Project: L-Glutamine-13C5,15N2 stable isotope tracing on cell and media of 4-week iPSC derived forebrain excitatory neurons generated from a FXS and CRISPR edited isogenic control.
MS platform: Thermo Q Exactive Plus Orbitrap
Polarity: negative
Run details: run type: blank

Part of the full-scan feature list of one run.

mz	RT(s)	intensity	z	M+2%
136.891	451	1.1e5	-	-
354.037	451	8.4e4	-	-
462.183	451	5.8e4	-	-
238.109	451	5.2e4	-	-
282.119	451	3.2e5	1	-
322.083	451	1.5e5	-	-
469.173	451	1.2e5	-	-
480.117	452	3.5e5	1	-
72.008	452	2.2e5	-	-
378.073	452	1.9e5	-	-
156.066	452	1.5e5	-	-
103.998	452	1.1e5	-	-
78.965	452	7.7e4	-	-
341.063	452	5.4e4	-	-
423.131	452	5.4e4	-	-
571.217	452	1.7e5	-	-
641.157	452	1.4e5	1	-
531.205	452	8.2e4	-	-
491.192	452	7.8e4	-	-
479.120	452	7.6e4	-	-
404.087	452	6.5e4	-	-
540.185	452	6.0e4	-	-
119.024	453	5.0e5	-	-
133.040	453	4.5e5	-	-
369.121	453	3.6e5	1	-
158.046	453	3.4e5	-	-
185.082	453	3.3e5	-	-
212.094	453	2.4e5	-	-
280.083	453	2.4e5	-	-
165.077	453	2.4e5	-	-
108.038	453	2.1e5	-	-
191.093	453	2.0e5	-	-
215.009	453	2.0e5	-	-
158.035	453	1.9e5	-	-
280.070	453	1.9e5	-	-
158.071	453	1.6e5	-	-
192.087	453	1.6e5	-	-
162.030	453	1.4e5	-	-
280.129	453	1.3e5	-	-
206.103	453	1.3e5	-	-
95.060	453	1.2e5	-	-
147.055	453	1.1e5	-	-
212.075	453	1.1e5	-	-
257.819	453	1.1e5	-	-
148.062	453	1.1e5	-	-
182.046	453	1.1e5	-	-
886.290	453	1.1e5	-	-
161.058	453	9.7e4	-	-
185.154	453	9.2e4	-	-
231.089	453	8.8e4	-	-
258.100	453	8.3e4	-	-
368.125	453	8.1e4	-	-
213.186	453	8.0e4	-	-
255.822	453	8.0e4	-	-
278.117	453	7.8e4	-	-
260.115	453	7.4e4	-	-
296.127	453	6.9e4	-	-
249.089	453	6.5e4	-	-
240.100	453	6.4e4	-	-
283.095	453	5.9e4	-	-
263.106	453	5.9e4	-	-
247.095	453	5.9e4	-	-
285.111	453	5.8e4	-	-
276.100	453	5.8e4	-	-
271.132	453	5.6e4	-	-
518.203	454	3.6e5	1	-
592.280	454	1.1e5	-	-
599.171	454	1.1e5	-	-
591.184	454	8.5e4	-	-
606.296	454	8.0e4	1	-
237.081	455	3.4e5	-	-
280.254	455	1.9e5	-	-
280.134	455	1.5e5	-	-
345.080	455	1.1e5	-	-
286.070	455	8.2e4	-	-
238.118	455	5.8e4	-	-
246.100	455	9.0e4	-	-
525.211	455	8.2e4	-	-
215.024	456	4.7e5	-	-
215.018	456	1.8e5	-	-
461.171	456	1.4e5	-	-
270.100	456	1.1e5	-	-
423.167	456	9.5e4	-	-
140.034	456	9.5e4	-	-
303.921	456	8.8e4	-	-
539.191	456	6.6e4	-	-
266.152	456	5.3e4	-	-
636.230	456	2.5e5	1	-
538.145	456	1.2e5	-	-
501.213	456	9.7e4	1	-
502.124	456	8.9e4	-	-
438.142	456	8.9e4	-	-
546.131	456	7.0e4	-	-
406.153	456	7.0e4	-	-
130.050	458	4.8e5	-	-
424.163	458	3.4e5	1	-
84.044	458	3.2e5	-	-
70.026	458	2.4e5	-	-
246.062	458	2.3e5	-	-
182.081	458	2.2e5	-	-
656.203	458	1.2e5	-	-
176.071	458	1.1e5	-	-
152.001	458	1.1e5	-	-
605.180	458	1.1e5	-	-
267.066	458	1.0e5	-	-
146.024	458	9.5e4	-	-
348.111	458	8.2e4	-	-
238.128	458	7.8e4	-	-
278.982	458	6.4e4	-	-
279.164	458	5.1e4	-	-
670.200	458	1.4e5	1	-
128.071	459	3.9e5	-	-
280.125	459	2.4e5	-	-
171.102	459	1.7e5	-	-
157.086	459	1.5e5	-	-
139.006	459	1.2e5	-	-
430.157	459	1.0e5	-	-
482.150	459	8.7e4	-	-
166.050	459	7.1e4	-	-
297.244	459	6.2e4	-	-
227.108	459	6.2e4	-	-
417.211	459	6.1e4	-	-
247.023	459	5.7e4	-	-
658.212	459	8.6e4	-	-
265.148	460	3.4e5	-	-
293.010	460	3.4e5	-	-
140.071	460	2.0e5	-	-
233.043	460	2.0e5	-	-
280.074	460	1.7e5	-	-
126.055	460	1.6e5	-	-
113.019	460	1.6e5	-	-
295.007	460	1.3e5	-	-
138.055	460	1.1e5	-	-
269.249	460	9.5e4	-	-
403.082	460	7.9e4	-	-
235.040	460	6.2e4	-	-
228.205	460	6.1e4	-	-
264.047	460	5.8e4	-	-
421.132	460	5.3e4	-	-
172.035	462	4.6e5	-	-
357.114	462	3.7e5	1	-
535.182	462	2.7e5	-	-
214.073	462	2.7e5	-	-
201.077	462	2.7e5	-	-
158.046	462	2.2e5	-	-
132.037	462	2.0e5	-	-
112.015	462	1.8e5	-	-
200.057	462	1.1e5	-	-
96.984	462	1.1e5	-	-
151.039	462	9.2e4	-	-
238.084	462	8.1e4	-	-
275.000	462	6.9e4	-	-
307.084	462	1.6e5	-	-
421.144	462	7.5e4	-	-
235.076	463	4.5e5	-	-
339.200	463	3.6e5	-	-
200.053	463	2.6e5	-	-
474.176	463	1.7e5	-	-
135.011	463	1.5e5	-	-
103.039	463	1.5e5	-	-
212.054	463	1.2e5	-	-
253.120	463	7.1e4	-	-
313.165	463	5.8e4	-	-
617.220	464	1.4e5	-	-
141.016	465	2.4e5	-	-
215.010	465	2.1e5	-	-
115.027	465	2.0e5	-	-
113.034	465	1.9e5	-	-
91.039	465	1.7e5	-	-
123.044	465	1.3e5	-	-
260.078	465	1.2e5	-	-
200.041	465	1.1e5	-	-
195.045	465	9.2e4	-	-
322.060	465	7.1e4	-	-
367.151	465	8.8e4	-	-
147.029	466	4.5e5	-	-
148.990	466	2.1e5	-	-
196.054	466	2.0e5	-	-
239.023	466	1.7e5	-	-
128.932	466	1.7e5	-	-
194.064	466	1.4e5	-	-
192.066	466	1.3e5	-	-
473.239	466	1.3e5	-	-
455.166	466	1.3e5	-	-
109.028	466	1.0e5	-	-
136.039	466	1.0e5	-	-
451.106	466	9.7e4	-	-
264.073	466	9.3e4	-	-
212.074	466	8.7e4	-	-
267.066	466	6.2e4	-	-
305.104	466	1.6e5	-	-
367.330	466	8.6e4	-	-
427.071	466	5.2e4	-	-
141.018	468	3.2e5	-	-
242.052	468	2.9e5	-	-
122.063	468	2.9e5	-	-
144.066	468	2.6e5	-	-
88.011	468	1.6e5	-	-
536.185	468	6.7e4	-	-
284.032	468	6.6e4	-	-
302.128	468	9.2e4	-	-
401.076	469	4.0e5	1	-
236.094	469	3.4e5	-	-
366.118	469	3.4e5	-	-
206.066	469	3.3e5	-	-
119.047	469	1.9e5	-	-
153.016	469	1.7e5	-	-
185.027	469	1.6e5	-	-
294.179	469	1.4e5	-	-
97.045	469	1.4e5	-	-
349.162	469	1.3e5	-	-
458.152	469	1.3e5	-	-
221.012	469	1.2e5	-	-
281.100	469	1.1e5	-	-
258.076	469	1.0e5	-	-
314.305	469	8.9e4	-	-
268.058	469	8.5e4	-	-
462.097	469	7.6e4	-	-
455.153	469	7.4e4	-	-
386.119	469	5.2e4	-	-
508.198	469	3.8e5	-	-
278.088	469	3.3e5	-	-
444.087	469	1.3e5	-	-
670.251	469	8.0e4	-	-
493.159	469	6.2e4	-	-
246.076	470	5.0e5	-	-
169.097	470	3.1e5	-	-
223.096	470	2.6e5	-	-
206.083	470	2.5e5	-	-
193.035	470	2.3e5	-	-
352.094	470	2.2e5	-	-
113.019	470	1.7e5	-	-
104.034	470	1.6e5	-	-
292.141	470	1.5e5	-	-
384.119	470	1.4e5	-	-
239.140	470	1.1e5	-	-
446.086	470	1.0e5	-	-
307.104	470	8.8e4	-	-
524.157	470	8.0e4	-	-
257.079	470	7.4e4	-	-
249.089	470	7.3e4	-	-
266.105	471	5.0e5	-	-
367.125	471	2.0e5	-	-
361.008	471	1.3e5	-	-
556.159	471	9.2e4	-	-
248.094	471	7.8e4	-	-
367.067	471	7.1e4	-	-
200.093	472	5.3e5	-	-
225.089	472	5.2e5	-	-
110.023	472	5.2e5	-	-
191.056	472	5.2e5	-	-
89.013	472	5.1e5	-	-
134.071	472	5.1e5	-	-
228.089	472	5.1e5	-	-
188.057	472	4.9e5	-	-
183.067	472	4.6e5	-	-
367.081	472	4.1e5	-	-
204.088	472	4.1e5	-	-
111.007	472	4.0e5	-	-
161.082	472	4.0e5	-	-
174.077	472	3.9e5	-	-
165.077	472	3.7e5	-	-
96.008	472	3.5e5	-	-
230.104	472	3.4e5	-	-
367.129	472	3.3e5	-	-
114.018	472	3.3e5	-	-
113.034	472	3.3e5	-	-
119.060	472	3.1e5	-	-
244.084	472	3.0e5	-	-
243.100	472	3.0e5	-	-
226.073	472	3.0e5	-	-
188.093	472	2.8e5	-	-
241.084	472	2.7e5	-	-
242.104	472	2.6e5	-	-
255.100	472	2.5e5	-	-
240.089	472	2.5e5	-	-
269.116	472	2.4e5	-	-
232.083	472	2.3e5	-	-
156.065	472	2.0e5	-	-
252.100	472	1.9e5	-	-
554.158	472	1.9e5	-	-
253.084	472	1.7e5	-	-
234.099	472	1.7e5	-	-
267.100	472	1.6e5	-	-
91.777	472	1.5e5	-	-
251.105	472	1.4e5	-	-
271.095	472	1.3e5	-	-
256.095	472	1.1e5	-	-
266.116	472	1.1e5	-	-
244.120	472	1.1e5	-	-
242.068	472	1.1e5	-	-
250.085	472	1.1e5	-	-
93.044	473	5.1e5	-	-
385.116	473	4.7e5	-	-
555.155	473	4.1e5	-	-
223.090	473	4.1e5	-	-
445.083	473	4.0e5	-	-
87.039	473	3.8e5	-	-
110.071	473	3.5e5	-	-
155.058	473	2.7e5	-	-
118.979	473	2.1e5	-	-
463.094	473	1.9e5	-	-
367.136	473	1.7e5	-	-
400.165	473	1.5e5	-	-
367.074	473	1.3e5	-	-
366.879	473	1.1e5	-	-
516.172	473	9.7e4	-	-
278.125	473	9.7e4	-	-
257.126	473	9.6e4	-	-
236.105	473	8.1e4	-	-
340.203	473	7.9e4	-	-
462.129	473	2.7e5	-	-
322.112	473	1.7e5	-	-
417.188	473	1.1e5	-	-
490.978	473	7.6e4	-	-
160.081	475	5.3e5	-	-
297.153	475	4.3e5	1	-
417.155	475	3.5e5	-	-
205.035	475	3.4e5	-	-
299.099	475	2.4e5	-	-
399.095	475	2.0e5	-	-
673.222	475	1.1e5	-	-
349.071	475	2.2e5	-	-
518.134	475	1.1e5	-	-
500.177	475	9.5e4	-	-
113.026	476	5.3e5	-	-
144.037	476	4.2e5	-	-
328.046	476	3.8e5	-	-
129.091	476	2.9e5	-	-
295.077	476	2.7e5	-	-
123.008	476	2.3e5	-	-
470.115	476	2.2e5	-	-
151.983	476	2.2e5	-	-
288.551	476	1.7e5	-	-
280.049	476	1.5e5	-	-
308.099	476	1.3e5	-	-
525.214	476	1.2e5	-	-
269.212	476	8.7e4	-	-
239.087	476	2.3e5	-	-
650.239	476	1.3e5	-	-
690.225	476	1.3e5	-	-
504.164	476	1.1e5	-	-
536.145	476	1.0e5	-	-
283.023	477	3.9e5	-	-
141.018	477	3.3e5	-	-
314.175	477	3.3e5	-	-
115.028	477	2.9e5	-	-
125.034	477	2.6e5	-	-
105.018	477	2.4e5	-	-
572.167	477	2.3e5	-	-
162.022	477	2.3e5	-	-
272.125	477	1.9e5	-	-
194.169	477	1.8e5	-	-
667.214	477	1.7e5	-	-
171.102	477	1.6e5	-	-
639.250	477	1.5e5	-	-
92.046	477	1.4e5	-	-
103.039	477	1.3e5	-	-
132.029	477	1.2e5	-	-
271.138	477	8.6e4	-	-
504.180	478	3.7e5	-	-
595.237	478	1.0e5	-	-
99.044	479	4.6e5	-	-
317.119	479	4.6e5	-	-
178.047	479	3.0e5	-	-
205.052	479	2.7e5	-	-
311.116	479	2.4e5	-	-
96.968	479	2.3e5	-	-
207.051	479	2.2e5	-	-
192.076	479	2.2e5	-	-
277.033	479	2.0e5	-	-
238.075	479	1.3e5	-	-
553.228	479	1.1e5	-	-
248.080	479	1.6e5	-	-
296.115	480	5.0e5	-	-
96.976	480	4.2e5	-	-
158.061	480	3.5e5	-	-
310.113	480	2.0e5	-	-
180.087	480	1.8e5	-	-
346.056	480	1.8e5	-	-
443.080	480	2.2e5	-	-
592.251	480	2.1e5	-	-
268.135	480	1.8e5	-	-
591.255	480	9.8e4	-	-
627.254	480	8.1e4	-	-
176.072	482	5.2e5	-	-
312.111	482	4.6e5	-	-
150.056	482	4.0e5	-	-
202.072	482	3.1e5	-	-
96.016	482	2.3e5	-	-
97.044	482	2.1e5	-	-
197.054	482	2.0e5	-	-
109.028	482	2.0e5	-	-
652.245	482	1.9e5	-	-
510.184	482	1.4e5	-	-
267.072	482	1.4e5	-	-
115.051	482	1.3e5	-	-
626.302	482	1.0e5	-	-
535.235	482	2.7e5	-	-
268.129	482	1.8e5	-	-
